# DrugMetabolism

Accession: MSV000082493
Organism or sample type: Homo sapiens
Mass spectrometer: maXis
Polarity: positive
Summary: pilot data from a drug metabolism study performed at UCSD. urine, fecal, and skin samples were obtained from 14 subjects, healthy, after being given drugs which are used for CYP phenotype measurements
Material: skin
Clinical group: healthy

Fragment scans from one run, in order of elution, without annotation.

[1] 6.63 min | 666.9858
173.148 28
175.132 50
185.133 31
214.155 46
272.698 35
337.112 30
365.135 45
383.140 45
495.265 39
496.267 34
551.337 77
552.326 31
607.390 63
608.395 49
663.463 100
664.414 33
664.456 99
665.446 34

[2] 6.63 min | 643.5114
108.090 2
115.110 9
117.089 14
173.154 13
175.134 9
210.118 3
215.147 2
225.147 3
233.176 4
260.998 3
283.263 5
291.224 3
293.188 2
328.190 3
525.864 2
554.377 2
581.394 3
643.507 100

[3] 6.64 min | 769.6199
107.084 4
137.104 10
157.117 7
166.123 5
178.992 4
187.109 3
209.013 4
231.142 4
273.196 4
292.871 4
302.206 4
765.444 4
765.604 4
765.661 5
766.592 6
767.451 6
767.604 24
769.615 100

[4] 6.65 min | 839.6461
99.077 11
108.081 10
115.072 8
117.087 21
137.101 7
157.118 6
166.123 6
173.113 4
175.132 14
176.133 6
195.151 5
233.174 18
273.199 4
291.218 5
349.261 5
408.295 4
835.699 6
839.658 100

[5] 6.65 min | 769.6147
86.102 3
175.133 4
194.960 3
210.987 3
215.169 3
223.121 3
254.179 3
259.201 3
284.268 3
691.089 3
730.046 3
765.179 3
766.663 3
767.508 5
767.561 7
767.599 9
767.686 3
769.618 100

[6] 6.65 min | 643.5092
81.029 6
115.109 22
117.087 15
157.978 7
166.126 6
173.150 12
174.148 6
175.132 8
215.142 11
215.173 6
216.028 6
233.172 23
322.220 7
337.106 10
338.892 6
439.352 7
641.484 9
643.511 100

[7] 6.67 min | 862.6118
117.086 55
175.133 14
195.147 18
215.147 23
224.167 14
302.207 23
322.226 12
331.737 14
447.289 24
583.409 18
621.420 13
679.467 14
735.484 20
737.505 17
858.578 23
859.096 13
859.579 23
860.923 100

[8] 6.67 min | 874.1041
115.076 10
173.103 7
206.139 13
217.101 9
302.226 8
329.906 8
349.262 7
360.251 8
437.279 7
467.081 6
496.276 8
557.717 7
680.458 13
795.518 8
871.643 14
872.145 7
872.579 19
874.098 100

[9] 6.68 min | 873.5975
115.070 6
117.086 6
175.131 17
215.147 9
216.089 4
233.172 5
234.169 4
267.175 9
273.186 4
349.250 5
621.416 3
822.908 5
853.579 6
870.273 4
870.675 5
871.129 10
871.623 9
873.599 100

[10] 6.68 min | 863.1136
101.092 12
175.127 13
186.128 16
215.145 24
233.170 21
235.159 14
273.187 23
302.208 15
447.303 11
505.341 11
621.433 14
679.453 11
795.547 13
859.092 13
859.936 14
860.929 67
861.257 100
861.589 62

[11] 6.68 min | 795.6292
115.061 4
117.087 6
233.176 5
283.259 7
337.099 5
344.892 4
351.230 5
365.140 5
438.274 5
438.783 4
525.854 5
549.206 4
609.399 4
626.184 4
764.543 4
793.032 4
793.349 4
795.633 100

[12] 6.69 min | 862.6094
99.076 36
101.092 25
117.088 48
157.117 32
159.133 24
175.130 65
186.121 28
214.135 23
215.141 37
244.163 33
273.186 35
302.207 44
389.254 27
737.500 37
795.540 34
858.579 36
859.087 63
860.927 100

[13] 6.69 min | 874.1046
81.027 5
186.124 5
195.148 5
244.164 5
309.286 4
389.306 3
390.258 3
524.348 3
710.495 3
738.494 4
795.548 5
866.758 3
867.766 3
871.144 5
871.627 8
872.133 6
872.590 23
874.105 100

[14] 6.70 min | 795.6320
99.076 5
117.088 10
159.137 3
166.128 5
175.128 6
248.164 4
267.175 4
283.262 4
380.759 4
496.307 4
545.371 4
554.876 5
612.421 4
623.451 4
669.443 4
791.691 7
793.575 5
795.630 100

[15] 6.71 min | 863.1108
99.075 23
101.093 20
117.087 36
175.130 35
186.122 61
215.143 25
244.165 45
273.183 23
302.208 44
447.296 27
563.380 25
621.417 25
737.498 20
795.542 21
859.579 20
860.927 48
861.261 100
861.592 89

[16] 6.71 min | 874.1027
99.079 4
115.071 3
157.120 4
166.140 3
186.121 4
302.213 4
311.207 4
389.252 4
447.311 4
505.341 4
621.413 2
679.458 3
737.499 4
871.125 6
871.613 7
872.129 4
872.594 12
874.100 100

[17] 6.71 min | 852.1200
99.074 24
101.092 19
108.082 40
115.074 32
117.087 57
137.101 20
157.120 28
175.132 100
204.150 21
233.176 32
244.162 18
262.196 49
291.218 46
367.271 15
407.304 20
438.296 20
487.323 17
641.940 18

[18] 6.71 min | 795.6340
87.042 3
136.071 4
161.060 4
217.104 3
227.203 3
244.171 3
247.832 3
283.260 3
409.277 4
496.344 3
523.912 3
776.643 3
791.676 5
792.883 3
793.545 6
793.634 3
794.091 3
795.631 100

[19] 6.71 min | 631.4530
81.027 6
88.041 5
108.083 16
117.088 16
147.018 5
173.120 6
175.135 21
196.887 6
217.001 5
233.176 16
234.996 6
253.186 6
288.891 6
313.179 5
334.973 5
337.104 9
426.376 6
631.453 100

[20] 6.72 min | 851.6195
87.038 30
99.076 28
108.081 27
115.072 33
117.088 56
137.104 41
166.127 30
175.131 100
176.130 14
195.146 25
204.151 32
233.174 81
262.196 57
291.215 29
309.224 16
320.240 14
349.260 28
389.257 16

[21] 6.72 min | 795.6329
143.102 2
157.082 3
233.179 4
267.155 2
310.283 6
331.731 3
396.378 2
422.986 3
430.817 3
476.526 2
478.364 3
495.341 2
525.355 3
679.465 2
749.014 2
792.670 3
793.545 5
795.630 100

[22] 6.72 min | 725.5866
108.083 4
141.121 4
262.258 5
365.138 4
455.354 4
495.270 11
551.344 6
552.330 5
607.391 17
608.387 6
663.454 24
664.458 12
665.444 5
665.474 5
685.437 6
686.438 7
723.564 12
725.587 100

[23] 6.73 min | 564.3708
108.082 12
117.090 19
136.121 12
175.131 34
179.132 12
252.099 41
253.103 12
282.273 16
296.093 20
297.089 15
314.104 28
315.110 11
408.209 12
426.228 100
427.230 23
485.400 17
548.540 11
561.495 13

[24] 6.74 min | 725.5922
99.076 4
128.116 3
327.082 3
495.268 4
497.270 5
551.333 12
552.336 10
607.395 15
608.393 5
657.360 3
663.455 22
664.456 15
665.451 4
685.435 7
687.433 4
722.482 9
723.565 8
725.588 100

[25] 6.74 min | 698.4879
108.079 18
117.087 24
175.133 16
183.069 13
247.833 43
251.824 16
301.194 18
305.874 13
351.724 19
456.313 16
467.310 24
503.318 14
525.857 16
563.367 17
695.497 18
696.008 37
696.501 19
698.480 100

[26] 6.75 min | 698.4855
99.078 5
115.107 5
175.127 5
243.171 7
247.827 15
267.174 6
305.870 11
325.217 10
408.263 6
438.304 6
458.303 6
467.312 7
526.354 6
695.495 5
695.580 7
696.006 11
696.628 7
698.486 100

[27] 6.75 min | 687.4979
81.026 26
87.038 13
108.081 23
115.072 21
115.106 28
117.088 64
137.104 26
157.121 23
159.136 15
166.129 27
167.122 12
173.153 25
175.130 100
185.131 20
214.154 54
233.183 31
487.328 17
685.435 34

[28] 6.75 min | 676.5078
115.108 6
117.088 7
173.152 7
175.132 9
233.176 5
234.178 5
337.104 46
338.106 8
365.137 100
366.143 19
660.671 3

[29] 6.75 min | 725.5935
99.076 3
115.071 4
283.260 5
310.276 3
337.106 3
495.274 5
496.265 4
607.400 4
608.395 5
663.450 17
664.452 11
665.454 4
685.438 6
698.472 3
718.927 3
722.506 4
723.579 7
725.590 100

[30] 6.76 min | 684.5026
99.075 18
101.090 16
108.080 23
115.107 27
117.088 70
137.108 31
166.125 14
173.154 45
175.129 100
185.129 20
231.196 18
233.176 61
337.107 24
366.141 24
367.134 23
681.560 50
682.530 23
682.560 25

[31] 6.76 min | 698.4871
81.025 4
173.148 6
175.130 5
233.176 6
305.870 8
337.103 5
380.243 6
389.252 7
409.262 5
438.783 5
467.304 5
476.845 6
496.339 8
496.834 5
525.857 9
695.998 10
696.522 8
698.487 100

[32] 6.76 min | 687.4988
81.026 23
87.040 17
101.093 24
108.080 49
115.108 50
117.086 100
166.124 40
173.153 28
175.130 89
185.135 22
214.157 21
231.195 19
233.175 75
243.178 22
272.195 43
291.216 36
309.233 18
685.435 38

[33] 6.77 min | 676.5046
101.093 3
115.104 6
117.087 11
173.150 9
175.133 4
231.198 4
233.173 7
291.223 3
337.106 56
338.109 7
365.136 100
366.141 10

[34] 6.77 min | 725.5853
117.086 2
157.083 2
233.186 2
253.130 2
438.294 3
496.275 3
552.335 2
579.366 2
607.383 5
608.392 6
663.396 3
663.448 18
664.455 10
685.435 6
686.443 4
723.571 10
723.617 4
725.589 100

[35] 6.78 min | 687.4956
81.024 22
87.037 17
99.076 36
108.082 35
115.107 31
117.088 100
137.103 29
166.129 20
173.151 82
175.131 60
185.133 43
214.155 57
231.196 20
233.173 45
243.176 27
272.197 16
291.216 32
685.435 28

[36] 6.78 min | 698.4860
99.078 3
117.087 4
173.154 5
215.143 3
247.825 4
305.865 4
380.240 3
380.754 4
409.265 6
438.287 7
438.789 4
467.311 3
496.325 4
505.328 3
525.349 3
696.006 9
696.513 5
698.485 100

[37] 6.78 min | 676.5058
101.094 4
115.072 6
115.110 9
117.088 26
173.152 18
175.133 15
205.158 4
233.173 6
337.106 39
338.111 11
339.103 3
349.261 4
365.136 100
366.139 14
407.296 3

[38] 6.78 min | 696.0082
99.077 44
108.081 46
117.088 47
157.120 52
198.122 31
214.153 47
231.194 42
233.169 34
337.101 70
351.222 33
438.799 37
447.287 41
518.932 45
525.842 32
526.427 29
621.425 40
693.558 100
696.007 55

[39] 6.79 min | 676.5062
115.108 13
117.087 23
173.154 15
175.134 14
233.175 10
255.263 3
337.108 40
338.113 4
365.137 100
366.138 15

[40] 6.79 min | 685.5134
81.027 41
99.073 33
108.081 64
115.070 41
115.107 71
117.087 100
137.106 39
173.150 76
175.130 73
185.132 35
214.153 47
231.193 52
233.173 85
243.177 59
272.197 21
291.219 27
349.263 28
427.301 20

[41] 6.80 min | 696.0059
81.025 59
108.083 56
115.110 47
173.149 61
214.153 56
215.147 72
243.181 47
248.831 52
255.156 45
330.236 57
351.233 88
398.278 60
438.285 59
467.315 80
496.319 58
526.342 51
693.521 100
693.577 70

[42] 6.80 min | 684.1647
81.025 27
99.075 28
108.082 46
115.108 66
117.086 79
173.153 100
175.132 45
185.133 37
214.153 47
231.195 26
233.181 30
301.214 29
337.103 24
338.106 24
365.133 52
366.137 55
681.567 67
682.564 44

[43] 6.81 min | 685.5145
101.091 27
108.081 54
115.071 29
115.108 38
117.088 87
137.103 20
166.126 22
173.151 85
175.131 86
185.132 39
204.155 20
214.154 100
231.197 25
233.173 46
243.174 30
272.195 34
291.218 36
682.568 31

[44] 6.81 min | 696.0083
108.081 53
117.090 55
175.134 40
186.127 53
214.168 41
233.171 44
267.180 44
273.185 42
365.138 43
409.258 62
447.293 72
448.304 39
505.337 87
564.380 39
613.447 39
680.471 42
693.562 100
696.005 95

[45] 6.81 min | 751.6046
87.039 7
99.064 6
99.077 6
108.082 12
117.088 22
137.102 9
175.130 11
215.147 11
233.177 11
244.164 10
264.189 7
283.262 9
291.214 7
389.261 7
467.307 8
505.343 8
738.501 9
751.607 100

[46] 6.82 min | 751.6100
157.101 6
157.133 5
166.125 5
173.150 7
175.133 19
195.158 6
206.140 6
215.152 8
233.176 20
253.844 6
254.183 6
273.184 7
291.218 13
310.287 7
389.266 6
456.323 6
563.382 8
751.604 100

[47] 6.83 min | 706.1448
115.070 11
115.107 7
117.085 11
137.099 5
175.127 6
233.178 8
234.180 7
283.261 17
283.297 5
357.206 7
365.136 100
366.135 20
367.139 10
438.803 5
699.491 9
703.562 11
704.499 6
706.145 51

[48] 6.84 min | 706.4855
117.086 14
204.155 8
233.175 11
283.262 33
290.157 8
337.111 8
365.137 83
366.139 23
367.142 12
409.247 8
469.271 6
487.852 7
496.837 6
702.558 6
703.488 8
704.570 6
704.695 6
706.482 100

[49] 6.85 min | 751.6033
81.027 4
99.078 5
108.080 9
117.089 11
137.106 4
157.098 4
166.124 6
175.132 9
195.146 5
215.146 3
233.175 9
264.185 5
273.190 7
369.265 4
409.299 3
485.837 4
505.320 4
751.607 100

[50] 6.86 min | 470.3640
115.960 5
137.132 7
176.990 6
216.142 31
217.144 5
240.137 5
261.092 6
275.110 6
332.222 100
332.276 6
333.226 18
421.218 7
429.022 5
445.148 5
446.839 6
467.411 18
468.403 9
470.370 30

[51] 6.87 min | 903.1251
159.140 6
177.002 6
186.962 6
221.073 5
239.237 5
272.152 5
564.468 5
581.585 6
632.339 5
898.691 5
899.630 7
899.708 8
900.140 15
900.296 6
900.438 6
900.653 10
901.614 25
903.120 100

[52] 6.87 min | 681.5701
117.086 7
137.103 3
157.119 4
175.133 5
195.147 3
337.104 64
338.112 10
365.137 100
366.141 29
681.565 28

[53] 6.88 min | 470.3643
83.073 5
140.077 4
146.058 10
216.137 41
226.970 4
234.153 6
296.175 5
332.224 100
333.184 5
333.224 13
339.974 4
394.236 4
411.217 4
411.368 4
445.277 4
449.037 5
467.408 11
470.365 45

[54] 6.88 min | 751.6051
101.092 3
117.087 8
137.105 8
157.120 3
175.136 4
177.111 3
186.118 3
215.145 3
233.173 6
244.184 3
283.261 3
310.279 3
447.297 3
496.316 3
554.370 3
563.384 3
621.410 3
751.605 100

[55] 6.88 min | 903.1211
137.104 3
197.117 3
223.089 3
302.202 4
349.251 3
539.335 4
563.366 6
579.106 3
795.547 3
899.631 7
899.702 6
899.992 3
900.136 4
900.283 4
900.620 9
901.195 4
901.620 14
903.124 100

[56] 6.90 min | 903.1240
117.086 3
157.119 4
186.124 5
203.091 3
274.171 3
389.253 5
447.293 5
563.375 3
621.432 5
679.475 3
899.633 3
900.145 11
900.290 7
900.647 5
900.866 4
901.164 5
901.616 19
903.125 100

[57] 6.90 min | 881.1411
99.077 18
101.090 40
108.082 46
115.072 15
117.087 64
118.090 18
157.119 28
166.127 33
175.130 100
195.148 24
233.174 44
262.193 25
291.219 48
320.237 36
325.078 15
349.256 51
367.266 19
657.479 15

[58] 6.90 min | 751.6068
87.038 3
101.093 3
117.087 6
175.130 8
186.129 3
195.150 7
206.139 3
233.159 2
273.193 2
279.194 4
289.211 2
291.207 2
309.280 5
317.904 3
389.247 2
496.846 2
621.419 4
751.606 100

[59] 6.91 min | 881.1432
87.037 28
99.076 18
101.092 20
108.084 44
115.073 24
117.086 100
137.103 19
157.117 30
166.127 23
175.133 67
217.099 17
231.163 35
233.171 62
262.194 26
291.220 28
320.253 17
349.260 29
367.271 30

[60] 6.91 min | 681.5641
117.088 5
337.105 44
338.107 9
365.136 100
366.138 26
679.461 3
681.563 38

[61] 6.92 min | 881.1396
99.076 24
108.081 42
115.072 27
117.088 82
137.106 28
157.119 38
166.127 45
175.128 100
204.152 85
217.104 31
233.175 67
262.202 25
291.215 43
300.222 23
320.236 26
349.261 72
407.298 25
425.309 23

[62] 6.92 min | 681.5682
117.086 9
157.120 3
175.130 6
233.177 4
337.104 46
338.104 12
365.137 100
366.141 20
367.144 4
681.567 52

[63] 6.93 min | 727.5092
185.158 6
287.119 6
309.285 35
310.272 8
337.108 9
439.226 6
551.328 6
552.332 6
608.382 16
664.453 11
685.431 11
686.434 7
724.562 7
725.029 9
725.477 11
725.591 100
725.654 10
727.511 49

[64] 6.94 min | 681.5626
108.082 8
117.087 3
175.128 5
337.105 65
338.112 11
365.136 100
366.142 26
367.140 3
681.565 46

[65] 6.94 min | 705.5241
115.073 7
117.090 14
157.099 5
173.154 14
175.107 6
175.133 8
176.132 5
193.769 6
232.193 6
233.177 7
283.267 6
291.166 8
291.237 6
292.188 6
309.277 9
365.135 100
366.143 29
559.038 7

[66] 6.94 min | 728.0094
157.118 7
161.117 6
164.152 6
195.102 5
219.985 5
252.154 6
309.278 38
310.291 6
664.443 14
665.479 5
666.474 6
685.436 11
687.443 7
724.560 5
725.590 100
725.833 11
726.497 22
728.009 53

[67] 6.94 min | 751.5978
81.024 4
87.038 4
115.073 5
137.104 7
157.122 6
166.123 4
175.134 6
186.123 5
206.137 4
215.144 6
233.166 5
234.835 4
235.168 4
253.854 4
273.182 4
279.203 7
427.295 6
751.604 100

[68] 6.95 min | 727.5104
138.049 8
159.142 6
173.152 5
309.278 55
314.125 5
348.198 5
417.318 6
439.203 8
622.040 6
648.436 5
664.453 7
685.434 14
686.418 8
691.464 6
725.011 6
725.488 19
725.589 61
727.512 100

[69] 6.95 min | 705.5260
115.071 8
117.087 20
118.091 4
125.123 5
155.076 4
156.095 3
159.137 6
175.130 6
186.147 4
187.001 4
203.993 3
233.173 6
271.819 4
291.218 5
365.138 100
366.139 18
445.237 4
703.464 4

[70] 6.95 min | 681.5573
115.071 3
117.088 8
175.132 4
337.105 39
338.105 8
365.136 100
366.139 19
367.141 6
625.382 3
681.567 41

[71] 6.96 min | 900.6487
99.077 90
117.083 50
157.123 81
175.133 95
186.125 60
233.175 61
244.162 79
273.183 58
313.205 77
361.273 77
389.255 100
438.302 56
447.288 68
505.338 63
712.773 52
855.577 52
860.585 60
898.173 58

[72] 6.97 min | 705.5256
115.109 34
117.088 14
157.123 7
158.124 6
175.130 38
215.160 7
233.176 14
272.168 8
283.261 10
291.219 12
302.199 7
309.285 8
337.103 6
365.135 100
366.136 18
416.252 7
702.513 10
703.626 7

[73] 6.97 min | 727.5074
214.152 5
227.126 4
301.213 5
309.228 5
309.280 16
368.206 4
439.202 6
608.381 6
665.451 5
685.424 6
687.441 4
723.554 6
725.017 12
725.050 9
725.534 12
725.596 47
725.839 5
727.508 100

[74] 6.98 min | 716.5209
81.025 21
101.090 16
115.107 83
117.089 22
173.151 100
175.118 13
185.132 55
214.154 54
231.196 21
233.177 16
243.177 34
251.043 13
272.195 25
283.256 20
298.746 21
301.217 28
372.248 17
429.282 22
